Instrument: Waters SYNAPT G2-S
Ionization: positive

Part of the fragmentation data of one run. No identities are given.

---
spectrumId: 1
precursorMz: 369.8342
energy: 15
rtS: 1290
MZ: [117.0705, 140.0258, 175.8743, 188.8602, 216.8477, 240.0104, 266.9969, 268.8467, 273.1969, 279.7921, 287.8185, 290.1280, 311.7905, 330.7887]
h: [59, 62, 100, 70, 54, 62, 62, 65, 95, 70, 59, 57, 57, 73]

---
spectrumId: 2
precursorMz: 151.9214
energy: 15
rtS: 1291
MZ: [116.9333]
h: [100]

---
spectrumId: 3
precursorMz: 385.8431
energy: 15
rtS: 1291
MZ: [132.8711, 152.0560, 204.8311, 213.8680, 231.8632, 236.8517, 237.9057, 252.9086, 254.8495, 284.7962, 301.8488, 304.7955, 313.3715, 324.9890]
h: [53, 88, 95, 100, 57, 55, 51, 86, 66, 53, 61, 55, 57, 53]

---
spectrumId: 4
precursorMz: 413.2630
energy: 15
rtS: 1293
MZ: [136.0610, 194.7684, 210.8600, 212.8800, 260.7662, 264.7912, 265.8103, 266.8013, 283.8199, 301.1456, 325.7936, 347.8484, 361.7681, 413.2626]
h: [57, 67, 65, 65, 67, 53, 96, 98, 100, 61, 63, 63, 61, 78]

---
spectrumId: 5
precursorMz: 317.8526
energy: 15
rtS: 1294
MZ: [114.9208, 134.8907, 171.8557, 172.8600, 184.8333, 209.8710, 212.8290, 223.8451, 230.8759, 232.8292, 249.8677, 270.8479, 287.8481, 302.0424]
h: [91, 63, 66, 95, 63, 63, 55, 71, 63, 87, 63, 100, 58, 79]

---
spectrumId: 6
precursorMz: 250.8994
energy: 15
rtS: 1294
MZ: [132.9004, 132.9056, 133.8596, 133.9138, 150.9093, 150.9156, 151.9268, 162.8766, 167.9162, 170.9116, 184.9011, 192.9335, 203.8835, 209.0978]
h: [35, 29, 26, 48, 31, 100, 35, 29, 28, 28, 32, 28, 29, 36]

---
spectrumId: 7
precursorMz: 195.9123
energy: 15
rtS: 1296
MZ: [116.9949, 130.0213, 135.0151, 152.8116, 155.1543, 167.1467, 174.0488]
h: [97, 100, 74, 84, 88, 94, 49]

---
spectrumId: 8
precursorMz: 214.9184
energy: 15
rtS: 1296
MZ: [112.9191, 112.9246, 126.9125, 130.9274, 132.9181, 133.9089, 135.9055, 135.9176, 155.8615, 156.8911]
h: [54, 90, 68, 79, 86, 57, 60, 72, 57, 100]

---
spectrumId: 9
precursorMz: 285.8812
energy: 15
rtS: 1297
MZ: [128.8714, 155.8617, 164.8321, 164.9500, 191.8660, 192.8643, 192.8708, 193.8663, 209.8738, 210.8858, 211.8666, 227.8820, 229.0849, 250.9018]
h: [11, 9, 11, 11, 15, 11, 13, 7, 100, 15, 16, 28, 7, 10]

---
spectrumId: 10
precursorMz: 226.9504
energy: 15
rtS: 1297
MZ: [132.9030, 132.9634, 136.9051, 149.9054, 149.9103, 150.9170, 151.9138, 157.8905, 167.9185, 167.9374, 168.9088, 168.9235, 174.9201, 190.8445]
h: [100, 27, 30, 74, 18, 19, 22, 21, 46, 19, 74, 22, 20, 22]

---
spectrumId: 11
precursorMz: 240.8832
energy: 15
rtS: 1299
MZ: [120.8511, 133.9152, 144.8677, 144.9266, 151.9130, 168.0520, 187.8538, 189.1594, 196.9422, 198.1548, 209.0834]
h: [54, 68, 73, 73, 88, 100, 62, 65, 92, 85, 65]

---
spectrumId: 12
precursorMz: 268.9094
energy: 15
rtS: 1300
MZ: [107.8988, 111.8945, 126.9026, 170.0983, 178.9237, 191.8544, 191.9483, 194.8539, 194.8665, 210.8791, 211.8851, 212.8673, 212.8802, 227.8821]
h: [44, 55, 32, 30, 34, 31, 51, 38, 75, 100, 30, 79, 37, 48]

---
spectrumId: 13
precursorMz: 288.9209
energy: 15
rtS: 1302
MZ: [100.9573, 120.0507, 133.0013, 141.9615, 156.8885, 172.8617, 206.9024, 211.8744, 227.8838, 229.8694, 233.8710, 261.9040, 270.7863, 272.2025]
h: [45, 44, 40, 39, 55, 86, 42, 98, 73, 100, 45, 52, 48, 44]

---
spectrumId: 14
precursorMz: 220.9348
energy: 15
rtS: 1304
MZ: [106.9557, 112.1303, 132.9076, 133.9093, 136.0623, 149.9281, 151.9198, 152.1317, 152.8529, 174.8744, 178.0709, 180.9774, 190.9989, 211.8357]
h: [100, 24, 52, 32, 35, 46, 67, 30, 25, 29, 29, 29, 54, 65]

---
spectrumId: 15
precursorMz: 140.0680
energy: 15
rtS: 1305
MZ: [132.2569]
h: [100]

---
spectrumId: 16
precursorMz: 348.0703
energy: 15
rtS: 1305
MZ: [119.0380, 136.0583, 136.0624, 142.0810, 204.8365, 205.8340, 222.8447, 246.8678, 249.8409, 267.8466, 287.8512, 301.3175, 311.8331, 313.7960]
h: [23, 29, 100, 23, 51, 24, 23, 25, 28, 26, 20, 19, 18, 29]

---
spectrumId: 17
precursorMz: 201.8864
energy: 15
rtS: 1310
MZ: [106.9626, 132.9032, 162.9302]
h: [100, 83, 66]

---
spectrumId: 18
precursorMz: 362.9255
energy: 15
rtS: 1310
MZ: [172.8599, 203.0535, 208.0662, 241.8084, 244.8699, 250.7876, 272.0600, 275.1335, 292.8338, 292.8683, 314.3172, 318.8537, 327.8175, 347.1354]
h: [76, 76, 83, 71, 62, 100, 76, 79, 64, 93, 86, 67, 90, 64]

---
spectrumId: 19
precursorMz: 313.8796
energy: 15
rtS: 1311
MZ: [172.0860, 172.9159, 188.8481, 191.8506, 204.9222, 205.8445, 209.8773, 210.8727, 212.8840, 214.8810, 235.8304, 235.8371, 249.8343, 251.8245]
h: [70, 52, 60, 94, 46, 48, 86, 58, 46, 48, 45, 56, 100, 50]

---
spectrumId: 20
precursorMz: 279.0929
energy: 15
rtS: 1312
MZ: [116.9315, 128.0626, 129.0706, 154.0801, 171.0366, 173.0505, 173.0548, 201.0465, 202.0490, 279.0917]
h: [3, 4, 5, 3, 6, 3, 5, 100, 15, 50]

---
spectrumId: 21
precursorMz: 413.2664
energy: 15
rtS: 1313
MZ: [144.8931, 173.8341, 195.8791, 240.8556, 246.8129, 265.8132, 268.8359, 283.8206, 287.7840, 327.8073, 355.8055, 370.8669, 372.7882, 413.2606]
h: [67, 87, 48, 74, 53, 100, 53, 51, 62, 48, 48, 71, 53, 91]

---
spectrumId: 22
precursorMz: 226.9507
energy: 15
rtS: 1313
MZ: [129.9216, 132.9016, 135.0984, 149.9075, 150.9157, 152.9944, 167.8738, 167.9171, 168.0466, 200.0661, 212.2067, 213.0683, 221.8045]
h: [32, 26, 13, 100, 43, 13, 15, 20, 20, 13, 11, 14, 11]

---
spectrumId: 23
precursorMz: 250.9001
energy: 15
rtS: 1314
MZ: [115.9131, 132.9024, 133.9092, 134.8996, 147.9278, 148.9142, 151.9231, 161.9047, 168.9146, 171.8593, 190.0725, 190.8823, 191.9391, 204.8825]
h: [42, 56, 100, 44, 53, 44, 55, 48, 47, 52, 48, 47, 43, 45]

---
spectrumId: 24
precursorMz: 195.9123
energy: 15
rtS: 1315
MZ: [126.1406, 126.1647, 134.0473, 138.8902, 138.9527, 138.9626, 167.1478, 168.0527, 174.9746, 177.9216]
h: [72, 49, 38, 97, 44, 97, 59, 69, 100, 51]

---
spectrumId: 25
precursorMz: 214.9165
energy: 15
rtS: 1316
MZ: [107.0847, 110.9776, 112.9219, 116.9476, 133.9002, 133.9101, 136.9061, 151.9184, 151.9249, 152.8971, 155.8611, 158.0710, 172.8601, 202.0725]
h: [62, 68, 78, 49, 83, 57, 68, 62, 86, 100, 65, 51, 59, 68]

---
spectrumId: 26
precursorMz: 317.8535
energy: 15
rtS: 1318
MZ: [114.9577, 128.8945, 154.0733, 155.0358, 155.8580, 163.0049, 165.0734, 174.8730, 175.0047, 188.8633, 210.8783, 215.8264, 225.8924, 300.9093]
h: [98, 58, 49, 50, 55, 52, 58, 75, 100, 60, 55, 48, 58, 88]

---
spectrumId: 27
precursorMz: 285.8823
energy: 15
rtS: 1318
MZ: [112.8807, 140.9815, 174.9698, 196.8841, 196.9003, 209.8713, 209.8768, 210.0743, 216.9363, 221.0464, 227.8824, 229.8680, 248.8298, 270.0884]
h: [13, 17, 11, 19, 11, 100, 37, 12, 10, 10, 31, 10, 27, 11]

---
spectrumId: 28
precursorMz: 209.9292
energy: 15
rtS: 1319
MZ: [132.9024, 132.9079, 134.9213, 186.9338]
h: [100, 14, 46, 60]

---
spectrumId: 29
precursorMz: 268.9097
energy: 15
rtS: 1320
MZ: [122.9455, 132.9071, 171.8615, 177.8243, 180.9429, 189.8677, 190.8809, 210.8789, 210.8878, 212.8738, 226.9149, 227.8823, 234.8589, 254.9347]
h: [41, 56, 46, 44, 35, 37, 40, 95, 76, 100, 39, 58, 37, 42]

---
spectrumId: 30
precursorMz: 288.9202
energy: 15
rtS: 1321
MZ: [128.8738, 132.9051, 168.0380, 171.8528, 184.8372, 210.8716, 211.8681, 215.8284, 227.8819, 229.8772, 232.8295, 232.8372, 255.8571, 268.8214]
h: [57, 84, 49, 64, 47, 59, 57, 57, 54, 100, 63, 65, 52, 52]

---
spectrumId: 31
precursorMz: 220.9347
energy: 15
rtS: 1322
MZ: [124.0495, 132.9030, 133.9110, 134.9424, 138.9617, 143.9266, 150.9135, 151.9244, 153.9195, 162.9130, 174.0174, 190.0779, 190.9337, 207.0784]
h: [51, 25, 100, 44, 18, 16, 15, 39, 49, 18, 48, 28, 14, 27]

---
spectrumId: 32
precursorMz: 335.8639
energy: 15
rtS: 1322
MZ: [162.0772, 172.8667, 180.9024, 194.0265, 206.9023, 231.8587, 231.8681, 233.8397, 238.1536, 244.8152, 271.8408, 275.8562, 286.8391, 295.1952]
h: [57, 48, 50, 41, 100, 69, 44, 42, 41, 51, 59, 40, 56, 41]

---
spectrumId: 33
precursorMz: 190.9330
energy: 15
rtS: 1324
MZ: [107.0512, 115.9673, 127.1352, 132.9008, 132.9054, 134.8958, 135.0437, 148.8799, 150.9136, 168.9307, 174.8582, 178.0769, 188.1520]
h: [100, 13, 28, 25, 51, 19, 34, 17, 33, 19, 13, 42, 18]

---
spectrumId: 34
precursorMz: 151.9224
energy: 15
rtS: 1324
MZ: [111.9653, 139.2766]
h: [100, 62]

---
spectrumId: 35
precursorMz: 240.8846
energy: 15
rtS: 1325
MZ: [136.9291, 166.9321, 168.0855, 168.9970, 172.8673, 173.8615, 181.8777, 182.0839, 196.9187, 207.8638, 222.9063]
h: [53, 44, 65, 59, 41, 58, 85, 100, 44, 41, 74]

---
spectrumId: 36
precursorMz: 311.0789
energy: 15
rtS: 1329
MZ: [120.9255, 136.0636, 186.1806, 186.9113, 190.8530, 204.8324, 209.8732, 211.8738, 227.8815, 227.8866, 228.8846, 250.8998, 250.9042, 268.9111]
h: [11, 16, 48, 13, 11, 16, 100, 27, 28, 17, 19, 28, 15, 10]

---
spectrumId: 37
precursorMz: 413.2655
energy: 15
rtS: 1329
MZ: [141.9562, 156.8921, 162.9397, 214.9839, 222.8443, 265.8102, 286.8493, 307.7485, 317.8102, 336.7504, 339.8280, 340.8043, 355.8007, 413.2604]
h: [69, 55, 48, 61, 69, 100, 49, 49, 52, 56, 51, 54, 61, 95]

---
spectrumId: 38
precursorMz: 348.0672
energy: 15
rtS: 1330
MZ: [136.0620, 204.8349, 211.0741, 214.9249, 222.8405, 234.9331, 248.8290, 249.8351, 266.8302, 273.8506, 277.8144, 284.3396, 289.8121, 289.8446]
h: [100, 91, 32, 43, 61, 30, 42, 60, 47, 35, 30, 29, 31, 59]

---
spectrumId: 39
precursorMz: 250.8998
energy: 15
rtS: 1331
MZ: [132.8625, 132.9056, 134.9035, 134.9208, 137.0633, 148.9372, 152.9063, 163.9077, 168.9217, 169.9057, 171.8504, 172.8636, 204.9517, 207.1097]
h: [42, 100, 64, 64, 49, 47, 40, 37, 49, 38, 64, 44, 53, 47]

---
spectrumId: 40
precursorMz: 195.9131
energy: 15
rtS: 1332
MZ: [118.8630, 138.9524, 139.1812, 156.9583, 158.9598, 174.1816, 182.0943, 184.0269]
h: [83, 77, 38, 29, 31, 100, 44, 65]

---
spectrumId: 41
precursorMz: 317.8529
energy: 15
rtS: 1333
MZ: [128.8741, 185.8894, 187.8334, 190.8733, 214.8767, 216.8322, 219.0122, 233.8359, 248.0635, 255.8142, 258.8177, 262.9202, 264.8640, 284.8046]
h: [61, 100, 62, 48, 73, 45, 59, 66, 52, 43, 57, 46, 57, 70]

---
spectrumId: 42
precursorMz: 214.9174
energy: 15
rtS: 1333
MZ: [108.9015, 112.9246, 130.9124, 136.8934, 150.8995, 173.0525, 178.1294, 179.9079, 196.9813, 198.0426, 209.1045]
h: [60, 40, 47, 51, 58, 47, 38, 100, 38, 49, 47]

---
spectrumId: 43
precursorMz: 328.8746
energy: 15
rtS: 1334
MZ: [112.9249, 132.9049, 192.8702, 201.8447, 217.8423, 219.8530, 224.8351, 231.8229, 232.8285, 240.8601, 240.8797, 249.8313, 269.8366, 270.8476]
h: [58, 79, 49, 58, 64, 47, 56, 65, 81, 54, 45, 100, 81, 74]

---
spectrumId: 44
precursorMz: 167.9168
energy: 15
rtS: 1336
MZ: [147.2824]
h: [100]

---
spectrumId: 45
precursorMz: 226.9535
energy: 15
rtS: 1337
MZ: [116.9334, 131.0874, 149.9065, 156.8886]
h: [79, 100, 50, 93]

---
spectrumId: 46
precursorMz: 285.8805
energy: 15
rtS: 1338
MZ: [100.9548, 172.8596, 189.9839, 192.8746, 205.8404, 209.8699, 209.8768, 210.8724, 210.8814, 211.8684, 211.8729, 227.8838, 245.8972, 252.9459]
h: [13, 17, 14, 19, 20, 63, 100, 17, 14, 41, 16, 48, 12, 31]

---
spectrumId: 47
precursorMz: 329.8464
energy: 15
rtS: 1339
MZ: [156.8963, 164.9467, 191.8343, 200.8886, 209.8755, 212.8439, 218.8397, 248.8352, 249.8302, 251.8708, 260.8898, 269.8404, 274.7629, 290.8559]
h: [18, 14, 28, 17, 31, 28, 14, 16, 100, 21, 15, 27, 23, 17]

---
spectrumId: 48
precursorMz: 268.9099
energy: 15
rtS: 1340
MZ: [138.9155, 142.8893, 167.1974, 171.8601, 182.0980, 192.8699, 192.8780, 198.9203, 199.8562, 206.9012, 209.8753, 210.8830, 227.8759, 228.8944]
h: [100, 43, 41, 48, 35, 35, 33, 36, 38, 48, 68, 82, 54, 35]

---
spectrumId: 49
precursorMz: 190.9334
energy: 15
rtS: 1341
MZ: [107.0502, 130.9085, 132.8981, 132.9040, 135.0476, 150.9128, 151.9135, 154.0625, 170.9088]
h: [100, 26, 21, 64, 33, 21, 18, 21, 14]

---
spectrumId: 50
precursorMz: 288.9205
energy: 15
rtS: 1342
MZ: [124.9915, 132.9051, 172.8574, 172.8632, 187.8643, 211.8671, 211.8794, 212.8703, 214.8874, 217.8450, 224.8427, 229.8736, 232.8294, 252.8961]
h: [41, 69, 59, 62, 43, 53, 66, 100, 41, 69, 57, 77, 57, 50]

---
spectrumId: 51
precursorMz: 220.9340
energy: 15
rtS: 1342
MZ: [111.8936, 116.9103, 125.9443, 133.9135, 150.9167, 151.9241, 158.0346, 160.0911, 189.0720, 191.0041, 194.9455, 196.9187]
h: [36, 21, 24, 100, 19, 23, 24, 26, 23, 46, 19, 41]

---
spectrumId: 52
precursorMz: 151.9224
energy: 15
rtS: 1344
MZ: [105.0588, 112.9729, 140.5459]
h: [79, 100, 84]

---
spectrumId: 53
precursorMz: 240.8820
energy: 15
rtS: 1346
MZ: [145.0641, 164.9259, 172.0520, 173.0556, 204.8834, 234.8647]
h: [100, 34, 59, 32, 36, 36]

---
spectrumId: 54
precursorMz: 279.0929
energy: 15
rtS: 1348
MZ: [105.0332, 128.0604, 128.0670, 136.0598, 154.0776, 171.0343, 171.0397, 173.0519, 183.0338, 201.0466, 202.0503, 279.0911]
h: [3, 7, 4, 5, 5, 5, 4, 26, 9, 100, 13, 52]

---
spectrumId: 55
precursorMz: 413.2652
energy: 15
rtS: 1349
MZ: [136.0648, 140.0666, 234.8413, 249.8333, 258.8429, 260.7919, 263.7945, 269.8220, 273.2867, 278.7799, 287.8017, 301.1440, 355.7993, 396.0814]
h: [41, 43, 41, 48, 40, 44, 43, 59, 40, 45, 39, 63, 100, 43]

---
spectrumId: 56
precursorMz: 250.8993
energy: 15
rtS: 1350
MZ: [116.9358, 126.8756, 132.9052, 133.9077, 136.9063, 149.0608, 150.9153, 151.9226, 167.9139, 179.9191, 192.9225, 193.9109, 194.9149, 202.8877]
h: [21, 34, 100, 24, 25, 39, 47, 29, 20, 23, 44, 23, 35, 65]

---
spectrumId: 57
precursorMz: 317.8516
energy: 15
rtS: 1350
MZ: [133.9002, 136.0647, 140.0203, 172.8638, 172.8715, 177.0656, 192.8588, 205.8290, 212.8386, 215.8315, 216.8319, 224.8258, 240.8408, 263.2746]
h: [61, 100, 43, 93, 49, 44, 49, 44, 44, 43, 64, 37, 41, 54]

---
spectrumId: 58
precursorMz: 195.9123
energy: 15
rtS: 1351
MZ: [104.9587, 120.9545, 122.9431, 132.9097, 138.9537, 138.9652, 140.9578, 142.9503, 144.0157, 150.9103, 152.0616, 172.8730, 176.8904]
h: [36, 26, 58, 53, 53, 23, 26, 37, 55, 34, 31, 100, 19]

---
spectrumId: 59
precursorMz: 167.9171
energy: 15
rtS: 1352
MZ: [104.9588, 122.9567, 134.9415, 141.0578, 156.9614]
h: [79, 69, 100, 79, 69]

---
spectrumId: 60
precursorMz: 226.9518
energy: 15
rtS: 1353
MZ: [132.9024, 137.1261, 146.9139, 149.9061, 150.9157, 151.8726, 156.0737, 156.8877, 157.1952, 165.9161, 167.9179, 168.9075, 168.9146, 178.9646]
h: [100, 24, 15, 57, 44, 16, 30, 28, 16, 15, 50, 21, 19, 17]

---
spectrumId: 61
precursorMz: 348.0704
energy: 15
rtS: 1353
MZ: [136.0629, 204.8326, 248.8274, 249.8327, 265.8305, 266.8366, 267.8299, 267.8407, 268.8573, 269.8420, 277.8071, 277.8173, 304.8829, 329.9302]
h: [100, 75, 32, 31, 19, 13, 13, 13, 14, 25, 14, 12, 12, 16]

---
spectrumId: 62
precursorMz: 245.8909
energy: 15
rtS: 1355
MZ: [107.0857, 145.0615, 181.1876, 185.8656, 185.9956, 198.9286, 211.8683]
h: [53, 100, 42, 32, 46, 100, 54]

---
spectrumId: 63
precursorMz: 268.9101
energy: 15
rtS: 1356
MZ: [104.0641, 112.8985, 140.0488, 151.9269, 171.8558, 171.8645, 172.7896, 192.8701, 199.8571, 206.8989, 209.8793, 210.8847, 212.8737, 233.8558]
h: [29, 48, 33, 29, 40, 53, 49, 50, 56, 42, 100, 45, 30, 41]

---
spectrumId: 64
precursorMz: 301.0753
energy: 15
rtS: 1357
MZ: [116.9319, 128.8767, 152.9035, 152.9451, 196.8748, 210.9077, 210.9137, 212.8673, 222.8816, 227.8859, 238.9316, 241.2106, 294.2102, 301.0795]
h: [53, 44, 44, 39, 49, 41, 73, 40, 38, 100, 43, 42, 50, 58]

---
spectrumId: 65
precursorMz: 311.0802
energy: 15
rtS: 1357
MZ: [183.0350, 187.8310, 189.8415, 209.8730, 210.8731, 211.8713, 227.8807, 227.8890, 228.8382, 228.8875, 231.8393, 234.8380, 245.8963, 250.9002]
h: [13, 9, 8, 100, 33, 9, 14, 11, 10, 11, 12, 9, 10, 24]

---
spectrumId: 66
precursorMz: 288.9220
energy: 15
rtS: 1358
MZ: [100.9304, 111.8954, 114.9871, 116.9310, 131.9075, 134.8883, 136.0630, 156.8898, 159.9270, 172.8659, 210.8735, 211.8735, 212.8673, 229.8761]
h: [54, 68, 63, 100, 82, 58, 58, 56, 54, 82, 91, 70, 61, 79]

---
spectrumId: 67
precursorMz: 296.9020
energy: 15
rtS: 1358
MZ: [171.8600, 173.8736, 189.8681, 209.8717, 210.8462, 214.8848, 217.8632, 217.8837, 218.8196, 222.8455, 234.8715, 239.7950, 255.8820, 260.8969]
h: [100, 18, 51, 27, 16, 18, 19, 16, 16, 15, 19, 20, 18, 18]

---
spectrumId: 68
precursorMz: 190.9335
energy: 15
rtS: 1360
MZ: [102.9980, 107.0465, 120.8719, 132.9049, 133.1284, 133.1383, 134.8940, 134.9441, 135.0457, 145.0371, 150.9140, 151.0708, 151.9186, 174.9408]
h: [16, 16, 19, 100, 9, 9, 22, 12, 12, 15, 15, 19, 9, 10]

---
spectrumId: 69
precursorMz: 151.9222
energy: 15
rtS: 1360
MZ: [113.9647]
h: [100]

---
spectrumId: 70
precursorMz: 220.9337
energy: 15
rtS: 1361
MZ: [130.0276, 132.9034, 132.9076, 133.9112, 142.9266, 150.9135, 151.9215, 152.8734, 158.8849, 166.0798, 174.0428, 178.9046, 184.8750]
h: [14, 66, 50, 85, 18, 100, 60, 25, 29, 21, 23, 16, 24]

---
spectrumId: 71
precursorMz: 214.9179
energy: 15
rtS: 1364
MZ: [131.0289, 142.9201, 145.1009, 173.0843, 191.1534, 200.0164]
h: [79, 97, 55, 90, 100, 83]

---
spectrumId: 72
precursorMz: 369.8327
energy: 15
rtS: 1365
MZ: [158.9274, 163.8740, 189.8268, 207.8377, 212.8285, 212.8642, 254.8457, 265.8270, 266.8709, 279.7916, 279.8077, 311.8036, 319.8730, 324.8344]
h: [74, 40, 61, 44, 100, 51, 35, 49, 58, 47, 35, 56, 35, 47]

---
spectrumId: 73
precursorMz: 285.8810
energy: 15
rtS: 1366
MZ: [136.8754, 150.9123, 172.8596, 177.8735, 200.8685, 207.8802, 209.8730, 210.8780, 211.8712, 212.8732, 213.2643, 227.8839, 250.9000, 257.8944]
h: [9, 15, 16, 22, 16, 17, 100, 35, 11, 10, 10, 61, 24, 12]

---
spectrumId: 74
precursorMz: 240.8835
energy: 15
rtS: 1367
MZ: [113.9226, 117.0020, 128.0629, 134.9119, 140.9089, 150.9157, 156.8894, 165.0327, 166.9315, 172.8601, 190.8492, 207.8619, 213.8845]
h: [71, 57, 68, 100, 100, 71, 64, 93, 57, 64, 100, 57, 54]

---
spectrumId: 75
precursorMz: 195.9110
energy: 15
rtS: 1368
MZ: [106.9577, 120.9505, 120.9543, 132.9030, 133.9077, 134.9000, 134.9066, 135.9055, 136.8957, 136.9287, 138.9543, 139.8623, 150.9184, 151.9373]
h: [45, 38, 100, 59, 61, 42, 38, 44, 38, 54, 76, 45, 87, 76]

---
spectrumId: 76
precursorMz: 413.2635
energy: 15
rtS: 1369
MZ: [136.1452, 170.0314, 180.0246, 217.0232, 265.8112, 284.9225, 287.7815, 304.7606, 312.3479, 323.8237, 329.8111, 354.7672, 355.0983, 355.7574]
h: [52, 50, 80, 56, 86, 50, 52, 98, 59, 93, 57, 82, 52, 100]

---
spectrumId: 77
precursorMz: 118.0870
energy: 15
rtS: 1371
MZ: [110.5557]
h: [100]

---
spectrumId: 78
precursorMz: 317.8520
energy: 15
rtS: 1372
MZ: [100.9311, 144.9141, 145.9079, 176.2036, 230.9357, 233.8247, 236.8713, 239.1816, 249.8298, 256.8472, 256.8520, 262.8224, 262.8563, 278.1715]
h: [41, 83, 39, 51, 41, 80, 41, 59, 49, 60, 89, 81, 49, 100]

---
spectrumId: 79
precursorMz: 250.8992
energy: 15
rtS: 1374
MZ: [116.1099, 133.9039, 134.9135, 140.9119, 145.8747, 148.0623, 149.9065, 151.9269, 162.0917, 177.0433, 179.9219, 212.9189, 225.0218]
h: [100, 41, 41, 49, 36, 38, 36, 56, 51, 62, 46, 38, 49]

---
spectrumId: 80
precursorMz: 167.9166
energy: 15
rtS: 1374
MZ: [105.8738]
h: [100]

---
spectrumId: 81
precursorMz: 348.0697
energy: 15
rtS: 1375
MZ: [119.0359, 136.0628, 137.0645, 168.8649, 204.8319, 220.8337, 248.8284, 249.8318, 249.8396, 256.8524, 265.8305, 266.8307, 287.8462, 311.8300]
h: [42, 100, 30, 30, 39, 29, 31, 35, 27, 27, 41, 36, 27, 40]

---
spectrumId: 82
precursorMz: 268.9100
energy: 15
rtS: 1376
MZ: [132.9067, 140.9576, 152.0553, 157.9222, 160.9178, 180.8730, 189.8678, 209.8721, 210.8734, 210.8786, 210.8854, 227.8819, 245.8971, 250.9041]
h: [19, 22, 23, 33, 20, 19, 19, 19, 22, 100, 18, 24, 20, 18]

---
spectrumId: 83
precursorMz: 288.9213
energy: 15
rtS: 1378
MZ: [112.8787, 199.8343, 209.8709, 210.8699, 211.8642, 211.8794, 212.8769, 213.8701, 229.8728, 229.8841, 232.8303, 233.8383, 242.8819, 254.9337]
h: [31, 35, 58, 41, 38, 27, 100, 28, 39, 43, 41, 34, 31, 28]

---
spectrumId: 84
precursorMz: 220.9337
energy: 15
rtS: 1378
MZ: [115.0539, 133.0109, 133.9069, 133.9128, 150.9157, 151.9164, 151.9209, 151.9265, 165.0697, 210.7875]
h: [35, 88, 100, 82, 68, 20, 97, 72, 42, 33]

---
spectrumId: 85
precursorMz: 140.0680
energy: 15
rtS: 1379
MZ: [126.3841, 133.0641]
h: [65, 100]

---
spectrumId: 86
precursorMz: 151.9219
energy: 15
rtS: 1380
MZ: [145.5419]
h: [100]

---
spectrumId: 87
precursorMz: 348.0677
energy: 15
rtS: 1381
MZ: [112.9022, 133.0382, 136.0607, 136.0654, 137.0623, 190.1697, 204.8292, 204.9804, 213.8577, 232.8294, 242.1015, 248.8237, 268.8250, 309.7977]
h: [37, 26, 100, 52, 29, 26, 80, 27, 29, 29, 31, 25, 40, 32]

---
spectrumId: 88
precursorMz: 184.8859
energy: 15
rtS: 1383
MZ: [119.3457]
h: [100]

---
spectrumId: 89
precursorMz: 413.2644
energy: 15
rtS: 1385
MZ: [119.0849, 200.9261, 204.8344, 248.8232, 249.8368, 266.0552, 278.8023, 284.0232, 286.9486, 291.7473, 322.8075, 336.7655, 360.9647, 413.2591]
h: [46, 48, 74, 46, 49, 44, 44, 49, 46, 44, 74, 48, 61, 100]

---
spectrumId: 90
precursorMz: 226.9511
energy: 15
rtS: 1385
MZ: [132.9030, 133.9073, 149.9007, 149.9072, 150.9056, 150.9151, 152.9009, 156.1369, 156.8931, 164.9860, 172.8705, 180.8594, 192.9818, 194.9064]
h: [64, 35, 44, 100, 44, 53, 35, 96, 49, 30, 26, 56, 29, 29]

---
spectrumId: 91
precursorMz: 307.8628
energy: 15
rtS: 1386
MZ: [102.9712, 140.9592, 192.8684, 207.8778, 208.8761, 209.8734, 210.8752, 211.8685, 227.8804, 227.8866, 228.8866, 250.8991, 250.9076, 252.8988]
h: [5, 4, 7, 11, 4, 100, 13, 8, 9, 5, 4, 33, 4, 4]
